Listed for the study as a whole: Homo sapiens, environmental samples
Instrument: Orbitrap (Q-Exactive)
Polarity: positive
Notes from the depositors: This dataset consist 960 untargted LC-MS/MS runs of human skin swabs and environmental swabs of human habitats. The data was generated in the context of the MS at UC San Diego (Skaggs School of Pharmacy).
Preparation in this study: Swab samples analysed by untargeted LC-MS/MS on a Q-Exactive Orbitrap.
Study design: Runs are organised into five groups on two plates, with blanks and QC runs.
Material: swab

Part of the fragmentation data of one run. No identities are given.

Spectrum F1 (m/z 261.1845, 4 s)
(149.0231, 333) (163.0746, 39) (198.5991, 37) (261.1847, 999)

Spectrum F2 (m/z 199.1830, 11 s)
(81.0712, 263) (83.0860, 394) (93.0711, 262) (95.0506, 287) (95.0869, 303) (97.0658, 95) (97.1023, 114) (99.0454, 199) (100.0772, 603) (107.0866, 126) (111.1181, 226) (114.0560, 122) (121.1022, 107) (123.0453, 99) (141.0557, 102) (169.0518, 263) (181.0883, 336) (199.1808, 999)

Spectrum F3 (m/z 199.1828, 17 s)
(81.0710, 196) (83.0869, 235) (93.0710, 108) (95.0504, 229) (95.0867, 114) (97.1023, 107) (100.0772, 665) (111.0818, 98) (111.1175, 161) (114.0564, 296) (121.1023, 121) (135.0823, 282) (139.0765, 189) (140.0480, 111) (141.0559, 197) (169.0518, 410) (181.0887, 373) (199.1812, 999)

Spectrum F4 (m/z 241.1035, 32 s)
(84.0449, 745) (85.0289, 771) (95.0496, 875) (97.0297, 507) (99.0444, 957) (109.0652, 527) (127.0516, 756) (131.0000, 640) (158.9737, 805) (172.9892, 792) (173.0120, 972) (179.0719, 763) (179.0849, 561) (181.0497, 579) (191.0249, 959) (196.1355, 668) (225.0903, 999) (225.1227, 576)

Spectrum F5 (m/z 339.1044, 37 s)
(85.0294, 25) (95.0504, 15) (97.0294, 17) (99.0452, 17) (109.0661, 12) (116.0714, 12) (120.0810, 262) (121.0857, 11) (126.0556, 11) (131.0832, 32) (136.0772, 35) (159.0780, 17) (166.0862, 251) (182.0838, 38) (185.0431, 21) (206.0948, 27) (208.0864, 12) (339.1046, 999)

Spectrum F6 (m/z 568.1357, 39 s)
(130.0512, 67) (131.0464, 57) (136.0412, 170) (136.0771, 49) (177.0327, 999) (178.0381, 46) (182.0835, 41) (231.0432, 383) (232.0464, 42) (235.0231, 43) (243.0482, 202) (245.0616, 67) (271.0259, 132) (421.0918, 202) (475.1027, 50) (550.1328, 49)

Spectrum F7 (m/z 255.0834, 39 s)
(81.0712, 589) (83.0504, 569) (84.9610, 856) (87.0454, 787) (95.0495, 912) (97.0663, 756) (99.0455, 769) (109.0662, 809) (121.0666, 546) (125.0615, 605) (137.0615, 539) (151.0774, 525) (162.0933, 637) (163.0979, 518) (165.0919, 617) (187.0084, 999) (229.0416, 825) (239.0945, 517)

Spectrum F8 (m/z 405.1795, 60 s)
(139.0389, 61) (167.0701, 58) (199.0640, 366) (200.0673, 40) (217.0746, 551) (218.0779, 63) (227.0586, 151) (227.0910, 54) (235.0848, 53) (245.0695, 999) (246.0726, 117) (263.0799, 118) (341.1631, 79) (359.1734, 86)

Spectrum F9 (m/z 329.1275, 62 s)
(85.0298, 66) (86.0979, 57) (125.0612, 56) (125.0977, 82) (149.0597, 128) (151.0409, 53) (167.0725, 999) (168.0736, 106) (169.0515, 55) (187.0303, 274) (199.0639, 309) (205.0381, 312) (217.0744, 515) (217.1220, 80) (235.0889, 68) (311.1223, 176) (313.1312, 187) (329.1323, 193)

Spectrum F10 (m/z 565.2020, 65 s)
(146.0599, 209) (188.0705, 999) (189.0739, 133) (205.0970, 313)

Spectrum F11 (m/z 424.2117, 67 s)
(84.9602, 55) (188.0714, 152) (198.0434, 154) (205.0969, 56) (216.0542, 999) (217.0572, 102) (234.0647, 242) (311.1273, 430) (312.1315, 94) (329.1376, 59)

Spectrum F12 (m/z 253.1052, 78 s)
(81.0711, 120) (83.0502, 67) (87.0445, 207) (89.0607, 68) (93.0711, 114) (95.0505, 178) (97.0660, 138) (99.0453, 175) (107.0865, 86) (109.0662, 195) (123.0813, 92) (147.0817, 118) (153.0921, 69) (193.0871, 88) (209.1395, 109) (213.9253, 68) (219.1028, 68) (253.1086, 999)

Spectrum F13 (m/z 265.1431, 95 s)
(95.0495, 478) (105.0702, 500) (109.0650, 508) (119.0856, 647) (121.0648, 518) (135.0803, 942) (147.0802, 504) (159.0803, 541) (159.1167, 533) (161.0959, 669) (165.0909, 543) (175.0752, 999) (175.1115, 635) (187.1116, 653) (201.1273, 635) (203.1065, 781) (229.1222, 440) (247.1326, 883)

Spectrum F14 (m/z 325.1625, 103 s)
(85.0297, 25) (86.0976, 25) (89.0609, 9) (95.0504, 16) (99.0453, 24) (109.0660, 17) (123.0454, 20) (123.0813, 12) (130.0513, 19) (137.0600, 27) (181.0519, 16) (280.1687, 21) (307.1196, 16) (307.1513, 100) (308.1602, 23) (309.1359, 12) (309.1728, 19) (325.1615, 999)

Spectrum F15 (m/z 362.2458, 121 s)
(95.0504, 23) (95.0868, 21) (99.0453, 31) (109.0660, 21) (121.0661, 20) (123.0442, 67) (131.0491, 48) (137.0597, 41) (147.0455, 22) (149.0617, 25) (161.0618, 20) (162.0674, 158) (163.0748, 52) (165.0546, 64) (165.0909, 33) (167.0701, 83) (313.1064, 74) (362.2409, 999)

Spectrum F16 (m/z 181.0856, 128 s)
(93.0703, 482) (95.0495, 689) (95.0859, 265) (97.0651, 287) (99.0444, 527) (107.0857, 279) (111.0807, 277) (113.9639, 271) (121.0649, 317) (121.1013, 464) (123.0805, 544) (125.0597, 330) (135.0804, 618) (137.0962, 308) (163.0751, 618) (165.0909, 398) (171.0650, 367) (181.0882, 999)

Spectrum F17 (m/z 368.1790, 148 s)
(148.0504, 61) (218.1285, 447) (219.1319, 68) (236.1391, 999) (237.1423, 162) (351.2148, 42)

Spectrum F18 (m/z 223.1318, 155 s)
(95.0495, 148) (99.0444, 306) (107.0858, 155) (109.0663, 157) (119.0857, 159) (121.1013, 151) (123.0806, 246) (125.0962, 118) (137.0960, 153) (149.0959, 164) (161.0959, 141) (163.1116, 115) (165.0909, 127) (167.1065, 117) (205.1220, 123) (207.1017, 126) (207.1378, 337) (223.1305, 999)

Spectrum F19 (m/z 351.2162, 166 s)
(93.0713, 162) (99.0444, 265) (107.0857, 193) (109.0650, 235) (123.0805, 197) (125.0977, 195) (135.0804, 160) (149.0961, 200) (153.0908, 161) (167.1066, 152) (183.1017, 164) (209.1201, 175) (218.1288, 148) (236.1392, 200) (293.1784, 206) (333.2113, 187) (335.1894, 149) (351.2202, 999)

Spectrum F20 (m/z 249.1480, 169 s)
(93.0703, 243) (95.0495, 234) (99.0444, 328) (107.0857, 305) (109.0650, 294) (123.0805, 310) (125.0964, 241) (131.0854, 248) (133.1011, 239) (135.0804, 225) (145.1011, 262) (149.0958, 305) (159.0804, 234) (163.1116, 301) (189.1272, 334) (191.1060, 351) (231.1378, 363) (249.1509, 999)

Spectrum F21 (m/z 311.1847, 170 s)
(93.0703, 169) (95.0859, 216) (99.0444, 223) (107.0858, 207) (109.0650, 177) (109.1014, 169) (119.0857, 145) (121.1013, 165) (123.0806, 204) (125.0598, 285) (125.0962, 250) (151.0389, 841) (153.0909, 157) (155.1065, 194) (163.1116, 159) (209.1171, 379) (293.1790, 149) (311.1823, 999)

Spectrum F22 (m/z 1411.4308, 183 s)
(403.1169, 70) (421.1278, 89) (445.1277, 123) (463.1384, 999) (464.1417, 228)

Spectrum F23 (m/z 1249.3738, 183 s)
(379.1170, 41) (403.1169, 71) (421.1273, 90) (445.1275, 137) (463.1382, 999) (464.1415, 252)

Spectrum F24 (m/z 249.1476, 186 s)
(81.0704, 215) (85.0653, 302) (93.0703, 241) (95.0859, 222) (99.0444, 303) (105.0702, 253) (107.0857, 262) (109.0650, 360) (119.0857, 209) (123.0806, 235) (131.0854, 310) (135.0804, 225) (145.1011, 325) (159.0803, 225) (189.1272, 241) (191.1066, 279) (231.1378, 236) (249.1505, 999)

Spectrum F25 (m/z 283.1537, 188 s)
(93.0703, 446) (95.0495, 402) (95.0860, 498) (97.0652, 416) (99.0444, 999) (107.0494, 781) (107.0857, 379) (109.0650, 562) (137.0959, 426) (145.1010, 425) (163.1116, 655) (183.1016, 671) (205.1219, 516) (223.1325, 670) (227.1273, 411) (247.1324, 554) (265.1429, 928) (283.1572, 529)

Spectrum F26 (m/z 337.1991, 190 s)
(93.0703, 52) (95.0496, 55) (95.0859, 55) (99.0444, 80) (101.0601, 67) (107.0858, 61) (109.0663, 78) (111.0819, 56) (123.0806, 59) (125.0963, 72) (133.1011, 50) (135.0822, 52) (137.0959, 54) (149.0981, 49) (153.0931, 51) (176.0730, 50) (215.1307, 52) (337.1979, 999)

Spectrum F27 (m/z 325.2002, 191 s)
(93.0703, 413) (95.0495, 511) (95.0859, 485) (97.0652, 420) (99.0444, 875) (107.0858, 582) (109.0650, 638) (121.0649, 401) (123.0805, 597) (125.0961, 533) (135.0821, 457) (137.0596, 746) (163.0753, 659) (165.0910, 393) (251.1615, 541) (289.1842, 457) (307.1953, 419) (325.2039, 999)

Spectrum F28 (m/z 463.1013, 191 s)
(151.0388, 276) (201.0544, 197) (229.0492, 950) (230.0564, 731) (231.0609, 121) (243.0648, 255) (269.0440, 127) (271.0597, 381) (272.0659, 193) (297.0388, 417) (298.0421, 97) (313.0700, 56) (315.0491, 85) (339.0494, 91) (403.0798, 97) (421.0911, 999) (422.0942, 312) (463.1012, 926)

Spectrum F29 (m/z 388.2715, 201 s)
(83.0497, 454) (95.0859, 470) (99.0444, 863) (107.0858, 610) (109.0651, 548) (111.0819, 465) (123.0805, 560) (125.0963, 988) (135.0805, 473) (137.0596, 591) (143.1066, 696) (153.0930, 443) (167.0703, 642) (177.0549, 434) (181.0494, 999) (209.0806, 469) (291.1952, 763) (307.1906, 444)

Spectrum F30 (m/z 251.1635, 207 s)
(81.0705, 530) (85.0654, 620) (93.0703, 624) (95.0860, 576) (99.0444, 796) (105.0702, 654) (107.0858, 919) (109.0663, 652) (119.0857, 617) (123.0805, 677) (125.0962, 637) (127.1118, 881) (133.1012, 785) (147.1169, 577) (155.1065, 631) (175.1117, 586) (233.1533, 659) (251.1671, 999)

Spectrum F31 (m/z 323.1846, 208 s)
(81.0705, 214) (83.0497, 246) (86.0971, 224) (91.0547, 218) (93.0713, 250) (95.0496, 260) (95.0860, 237) (99.0445, 341) (107.0859, 260) (109.0651, 287) (123.0806, 277) (125.0977, 233) (135.0822, 386) (137.0961, 203) (149.0961, 228) (153.0930, 237) (305.1794, 251) (323.1826, 999)

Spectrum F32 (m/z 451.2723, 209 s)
(93.0703, 26) (95.0496, 34) (95.0871, 31) (99.0445, 46) (107.0859, 36) (109.0663, 37) (123.0806, 39) (125.0962, 46) (137.0598, 36) (149.0962, 26) (151.0390, 29) (165.0931, 30) (217.0856, 31) (251.1293, 32) (335.1830, 49) (393.2253, 45) (433.2609, 50) (451.2698, 999)

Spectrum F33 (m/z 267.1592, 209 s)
(81.0704, 537) (85.0653, 556) (93.0704, 617) (95.0870, 699) (97.0652, 534) (99.0444, 999) (107.0859, 631) (109.0651, 565) (119.0857, 503) (121.1013, 719) (123.0806, 570) (133.1029, 500) (145.1030, 512) (181.1223, 542) (191.1065, 502) (231.1379, 522) (249.1483, 705) (267.1619, 816)

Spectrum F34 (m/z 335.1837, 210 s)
(81.0704, 72) (85.0653, 77) (93.0703, 88) (95.0859, 94) (99.0445, 84) (107.0858, 85) (109.0650, 79) (121.1014, 71) (123.0805, 112) (125.0961, 136) (133.1012, 71) (135.0804, 70) (149.0980, 72) (151.1137, 66) (277.1480, 90) (277.1818, 115) (319.1943, 70) (335.1883, 999)

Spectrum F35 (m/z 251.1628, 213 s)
(81.0704, 71) (85.0653, 95) (93.0703, 161) (95.0859, 75) (99.0445, 96) (105.0702, 76) (107.0858, 91) (109.0651, 90) (123.0806, 126) (125.0962, 172) (133.1012, 140) (135.0804, 56) (147.1168, 61) (149.0961, 56) (151.1116, 95) (175.1116, 119) (233.1531, 100) (251.1617, 999)

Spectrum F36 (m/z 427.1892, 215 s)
(81.0704, 68) (83.0497, 89) (93.0703, 82) (95.0496, 91) (95.0860, 70) (99.0444, 126) (107.0859, 113) (109.0651, 106) (123.0441, 108) (123.0820, 89) (125.0962, 132) (127.0754, 87) (149.0962, 71) (151.0389, 121) (177.0545, 80) (247.1321, 75) (275.1273, 80) (427.1928, 999)

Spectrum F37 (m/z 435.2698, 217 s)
(93.0704, 521) (95.0859, 520) (99.0444, 600) (107.0858, 568) (109.0655, 455) (109.1015, 824) (125.0962, 999) (155.1064, 460) (167.0701, 707) (173.1191, 902) (181.0494, 580) (209.0807, 471) (217.1462, 481) (227.1270, 467) (275.1489, 476) (335.1825, 553) (377.2307, 954) (417.2597, 765)

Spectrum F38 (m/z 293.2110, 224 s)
(81.0705, 769) (93.0703, 837) (95.0860, 904) (99.0444, 841) (99.0808, 727) (107.0859, 999) (109.0651, 742) (109.1015, 625) (119.0857, 699) (121.1014, 695) (123.0805, 788) (125.0962, 697) (127.0754, 660) (127.1118, 669) (133.1012, 683) (145.1012, 595) (149.0961, 699) (209.1171, 596)

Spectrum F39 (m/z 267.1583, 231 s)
(81.0705, 233) (85.0654, 204) (93.0703, 203) (95.0860, 275) (97.0652, 170) (99.0445, 228) (99.0808, 159) (107.0858, 244) (109.0651, 179) (111.0806, 157) (121.1013, 228) (123.0806, 207) (133.1012, 156) (147.1169, 154) (209.1168, 256) (231.1381, 173) (249.1482, 269) (267.1567, 999)

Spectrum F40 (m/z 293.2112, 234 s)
(81.0704, 837) (93.0703, 847) (95.0859, 999) (99.0444, 803) (105.0702, 720) (107.0858, 915) (109.1015, 711) (119.0857, 741) (121.1012, 697) (123.0805, 757) (125.0961, 735) (133.1012, 697) (147.1167, 634) (149.0959, 650) (151.1116, 802) (275.2045, 635) (277.2202, 799) (293.2152, 807)

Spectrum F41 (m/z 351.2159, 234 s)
(81.0704, 162) (93.0703, 175) (95.0495, 137) (95.0860, 186) (99.0444, 205) (107.0858, 212) (109.0650, 160) (111.0807, 152) (119.0856, 149) (121.1013, 149) (123.0805, 186) (125.0961, 170) (133.1012, 131) (135.0804, 131) (147.1166, 129) (149.0960, 138) (333.2110, 151) (351.2142, 999)

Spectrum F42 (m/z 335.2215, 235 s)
(81.0704, 314) (85.0653, 312) (93.0703, 351) (95.0859, 408) (99.0445, 455) (105.0703, 237) (107.0857, 349) (109.0651, 294) (109.1014, 249) (119.0857, 349) (121.1013, 235) (123.0806, 377) (125.0962, 382) (133.1012, 238) (145.1012, 355) (147.1169, 253) (151.1116, 260) (335.2252, 999)

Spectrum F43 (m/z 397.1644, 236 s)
(81.0704, 203) (93.0703, 163) (95.0859, 288) (99.0444, 200) (107.0858, 193) (109.1015, 167) (123.0441, 732) (123.0806, 175) (125.0961, 186) (147.0439, 360) (165.0546, 262) (175.0388, 978) (177.0547, 270) (189.0544, 150) (209.1166, 203) (245.1170, 999) (246.1203, 195) (327.0859, 520)

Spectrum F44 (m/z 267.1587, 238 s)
(81.0704, 361) (85.0654, 296) (93.0702, 400) (95.0860, 430) (99.0444, 540) (99.0808, 300) (107.0858, 409) (109.0651, 371) (109.1014, 285) (111.0807, 287) (119.0857, 281) (121.1014, 398) (123.0806, 328) (191.1064, 319) (209.1170, 536) (231.1379, 383) (249.1482, 528) (267.1572, 999)

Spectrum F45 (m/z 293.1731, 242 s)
(81.0704, 520) (93.0702, 679) (95.0859, 802) (99.0444, 711) (99.0808, 500) (107.0857, 809) (109.0650, 464) (109.1013, 471) (111.0806, 468) (119.0857, 475) (121.1012, 538) (123.0805, 664) (125.0962, 466) (127.1118, 481) (133.1011, 492) (147.1166, 497) (149.0960, 590) (293.1775, 999)

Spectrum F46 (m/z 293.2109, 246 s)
(81.0704, 612) (93.0703, 648) (95.0496, 837) (95.0859, 740) (99.0445, 469) (99.0808, 578) (107.0858, 807) (109.0650, 457) (109.1014, 500) (119.0857, 473) (121.1013, 493) (123.0806, 523) (127.1118, 485) (133.1012, 487) (149.0961, 547) (151.1116, 999) (209.1170, 821) (275.2047, 580)

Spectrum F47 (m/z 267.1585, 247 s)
(81.0704, 671) (85.0653, 611) (93.0703, 536) (95.0860, 777) (99.0444, 999) (107.0858, 635) (109.0650, 490) (119.0871, 480) (121.1013, 588) (123.0821, 482) (133.1013, 480) (191.1066, 509) (205.1220, 568) (209.1201, 428) (223.1362, 420) (231.1377, 819) (249.1480, 773) (267.1578, 500)

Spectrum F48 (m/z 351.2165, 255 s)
(81.0704, 207) (93.0703, 303) (95.0496, 143) (95.0860, 227) (99.0445, 235) (105.0701, 140) (107.0858, 256) (109.0651, 173) (109.1013, 211) (119.0858, 140) (121.1013, 187) (123.0806, 190) (125.0962, 162) (133.1012, 171) (135.0806, 152) (149.0961, 140) (333.2055, 145) (351.2143, 999)

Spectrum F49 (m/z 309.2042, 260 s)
(81.0704, 701) (93.0704, 684) (95.0859, 733) (99.0445, 999) (105.0702, 606) (107.0858, 829) (109.0651, 565) (109.1015, 606) (119.0857, 622) (121.1013, 589) (123.0806, 688) (125.0961, 576) (129.0700, 692) (133.0647, 734) (133.1012, 565) (145.0647, 799) (275.2045, 632) (291.1996, 911)

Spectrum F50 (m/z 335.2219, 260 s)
(81.0704, 78) (85.0654, 51) (93.0703, 80) (95.0859, 80) (99.0444, 65) (107.0858, 83) (109.0650, 51) (109.1016, 59) (119.0858, 62) (121.1013, 60) (123.0805, 58) (125.0962, 77) (127.0753, 58) (133.1013, 55) (145.1011, 52) (151.1116, 60) (317.2149, 62) (335.2246, 999)

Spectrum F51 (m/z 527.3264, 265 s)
(81.0704, 685) (83.0497, 433) (83.0861, 414) (93.0703, 881) (95.0496, 567) (95.0860, 755) (97.0655, 412) (99.0445, 803) (107.0858, 811) (109.0651, 601) (109.1014, 500) (111.0807, 454) (119.0858, 413) (121.1028, 395) (123.0806, 591) (125.0963, 999) (133.1029, 599) (149.0961, 438)

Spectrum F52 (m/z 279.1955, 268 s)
(81.0704, 999) (93.0703, 498) (95.0496, 351) (95.0859, 917) (99.0444, 575) (99.0808, 400) (105.0713, 352) (107.0858, 543) (109.0651, 535) (109.1014, 619) (121.1027, 413) (123.0805, 345) (133.1012, 389) (135.1167, 341) (149.0253, 387) (151.1117, 587) (261.1889, 357) (279.1995, 964)

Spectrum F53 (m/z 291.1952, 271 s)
(81.0704, 817) (93.0703, 950) (95.0859, 999) (107.0858, 992) (109.1014, 809) (119.0856, 775) (121.1014, 859) (123.0821, 662) (125.0961, 700) (133.1012, 917) (135.0806, 667) (145.1013, 706) (147.1167, 736) (149.0961, 728) (151.1117, 776) (163.1116, 667) (273.1890, 849) (275.2047, 936)

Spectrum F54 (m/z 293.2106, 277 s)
(81.0704, 521) (93.0703, 497) (95.0496, 419) (95.0859, 619) (105.0701, 342) (107.0858, 684) (109.1014, 450) (119.0857, 424) (121.1013, 484) (123.0806, 341) (125.0962, 506) (133.1012, 407) (137.0960, 335) (147.1167, 346) (149.0961, 526) (151.1116, 697) (195.1016, 317) (275.2001, 999)

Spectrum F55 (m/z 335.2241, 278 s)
(81.0705, 234) (85.0653, 169) (93.0703, 178) (95.0860, 224) (107.0858, 224) (109.0650, 154) (109.1015, 209) (111.0806, 145) (119.0857, 149) (121.1015, 196) (123.0807, 200) (125.0961, 298) (127.1118, 137) (133.1013, 144) (149.0960, 148) (151.1116, 164) (317.2103, 201) (335.2193, 999)

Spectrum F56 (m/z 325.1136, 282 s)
(77.0062, 170) (98.9846, 999) (105.0008, 683) (174.9921, 201)

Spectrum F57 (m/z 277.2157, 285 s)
(79.0547, 330) (81.0704, 785) (91.0546, 441) (93.0703, 811) (95.0860, 999) (105.0703, 630) (107.0858, 670) (109.0651, 410) (109.1015, 574) (119.0857, 529) (121.1013, 712) (123.1168, 335) (133.1011, 488) (135.1168, 448) (145.1012, 431) (147.1167, 347) (149.0231, 337) (149.1322, 377)

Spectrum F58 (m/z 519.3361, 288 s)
(81.0704, 86) (93.0702, 87) (95.0859, 101) (97.0652, 55) (97.1016, 60) (107.0859, 104) (109.0652, 61) (109.1014, 78) (111.0808, 60) (121.1015, 57) (123.0808, 69) (125.0962, 108) (133.1012, 63) (147.1169, 51) (149.0597, 54) (149.0962, 55) (461.2903, 54) (519.3335, 999)

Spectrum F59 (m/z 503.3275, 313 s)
(81.0714, 501) (83.0870, 681) (93.0715, 523) (95.0872, 619) (97.1029, 528) (107.0873, 652) (109.1030, 607) (111.0822, 507) (125.0980, 999) (127.1137, 490) (143.0724, 440) (175.0994, 386) (189.1153, 522) (201.1520, 623) (213.1160, 458) (227.1321, 830) (245.1430, 501) (485.3282, 390)

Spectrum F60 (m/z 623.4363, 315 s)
(81.0704, 437) (83.0861, 336) (93.0703, 349) (95.0859, 649) (97.1015, 346) (107.0858, 620) (109.1014, 653) (111.0806, 311) (119.0858, 366) (121.1012, 362) (125.0961, 424) (133.1012, 378) (137.1324, 405) (163.1116, 350) (227.1301, 453) (435.3273, 360) (605.4227, 301) (623.4364, 999)
